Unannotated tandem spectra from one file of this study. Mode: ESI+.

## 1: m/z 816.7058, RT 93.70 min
#m/z,Abund
184.0733,100
816.7012,40
185.0764,13

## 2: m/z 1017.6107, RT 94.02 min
#m/z,Abund
325.0013,100
1017.6092,53
685.3760,11
326.0041,6
281.0090,5

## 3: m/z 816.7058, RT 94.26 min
#m/z,Abund
184.0734,100
816.7038,37
185.0767,13

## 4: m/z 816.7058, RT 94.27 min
#m/z,Abund
184.0735,100
816.7039,39
185.0767,13

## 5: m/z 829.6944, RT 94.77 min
#m/z,Abund
184.0732,100
829.6893,64
185.0768,10

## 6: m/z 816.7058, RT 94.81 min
#m/z,Abund
184.0736,100
816.7036,37
185.0765,13

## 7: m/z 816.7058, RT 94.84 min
#m/z,Abund
184.0734,100
816.7029,35
185.0764,11

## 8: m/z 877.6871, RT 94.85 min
#m/z,Abund
184.0731,100
877.6864,98
185.0769,9

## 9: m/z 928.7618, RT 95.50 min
#m/z,Abund
184.0728,100
893.7216,97
613.4796,95
599.5036,77
491.3732,56
531.4042,36
875.7077,35
894.7233,22
651.5336,21
611.4667,20

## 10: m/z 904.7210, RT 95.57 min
#m/z,Abund
904.7155,100
184.0732,80
627.5340,53
628.5366,11
341.3036,4

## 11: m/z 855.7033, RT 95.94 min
#m/z,Abund
855.7015,100
184.0730,90
185.0764,10

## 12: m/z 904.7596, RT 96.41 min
#m/z,Abund
627.5342,100
184.0729,54
575.5021,35
628.5373,23
869.7189,21
613.4810,20
589.4810,11
491.3718,9
615.4969,9
851.7120,9

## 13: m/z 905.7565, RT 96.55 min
#m/z,Abund
628.5361,100
576.5053,52
870.7242,40
614.4846,36
184.0727,32
575.5018,27
532.4064,25
590.4845,22
627.5336,21
508.4048,20

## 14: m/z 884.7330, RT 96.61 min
#m/z,Abund
849.6935,100
547.4703,74
575.4975,28
259.2050,21
283.0183,21
573.4855,19
850.6984,19
595.4692,16
548.4708,13
569.4567,12

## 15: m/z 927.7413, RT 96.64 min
#m/z,Abund
630.4804,100
629.4755,44
600.5050,43
599.5026,20
631.4868,16
628.4626,15
293.2119,13
892.7075,12
601.5142,10
294.2140,10

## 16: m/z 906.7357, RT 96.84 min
#m/z,Abund
906.7307,100
184.0734,89
629.5389,6

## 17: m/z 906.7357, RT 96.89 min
#m/z,Abund
906.7306,100
184.0730,77
629.5400,6

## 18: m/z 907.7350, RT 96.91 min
#m/z,Abund
907.7328,100
184.0730,69
185.0763,8
547.4691,3

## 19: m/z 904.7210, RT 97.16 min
#m/z,Abund
627.5339,100
904.7138,62
184.0733,52
628.5364,26
341.3056,5
46.0657,5
577.5164,5

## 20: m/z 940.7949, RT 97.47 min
#m/z,Abund
46.0655,100
940.7904,25
877.7253,22
597.4854,6
878.7281,4

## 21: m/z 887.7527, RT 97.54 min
#m/z,Abund
627.5336,100
852.7137,66
628.5372,20
341.3044,17
576.5049,12
259.2050,11
853.7159,8
269.2265,7
260.2095,6
596.4754,6

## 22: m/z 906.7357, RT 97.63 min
#m/z,Abund
906.7292,100
184.0730,82
629.5476,24
577.5169,5
615.4966,4
589.4791,4
630.5540,4

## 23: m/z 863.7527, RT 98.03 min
#m/z,Abund
828.7139,100
603.5337,83
550.4911,56
261.2207,43
549.4860,34
572.4748,28
600.5071,28
810.7031,23
574.4896,23
262.2241,20

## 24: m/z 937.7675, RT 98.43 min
#m/z,Abund
902.7292,100
600.5056,40
602.5211,27
903.7371,22
599.5028,21
601.5169,19
285.2214,17
46.0657,12
622.4884,12
621.4842,8

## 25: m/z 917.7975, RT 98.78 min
#m/z,Abund
46.0655,100
917.7939,30
854.7297,22
576.5062,7
47.0687,5
598.4911,5

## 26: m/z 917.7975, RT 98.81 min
#m/z,Abund
46.0654,100
917.7927,25
854.7288,22
598.4893,6
47.0686,5
576.5037,5
882.7498,4

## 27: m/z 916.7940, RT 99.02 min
#m/z,Abund
46.0655,100
881.7487,68
916.7869,24
853.7244,22
599.4955,11
575.5004,9
598.4874,8
261.2210,8
601.5072,8
597.4837,8

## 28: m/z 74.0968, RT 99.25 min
#m/z,Abund
46.0656,100
44.0497,28
74.0963,14
45.0573,7

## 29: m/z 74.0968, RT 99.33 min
#m/z,Abund
46.0654,100
44.0499,49
74.0960,19

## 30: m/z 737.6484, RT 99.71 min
#m/z,Abund
520.4435,100
440.3807,53
519.4395,33
439.3781,33
737.6437,9
548.4725,7
492.4122,7
521.4473,6
438.3658,5
183.1743,4

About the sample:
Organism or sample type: Homo sapiens
Instrument: 6545 Q-TOF LC/MS
Dose: 20 uL injection
Project: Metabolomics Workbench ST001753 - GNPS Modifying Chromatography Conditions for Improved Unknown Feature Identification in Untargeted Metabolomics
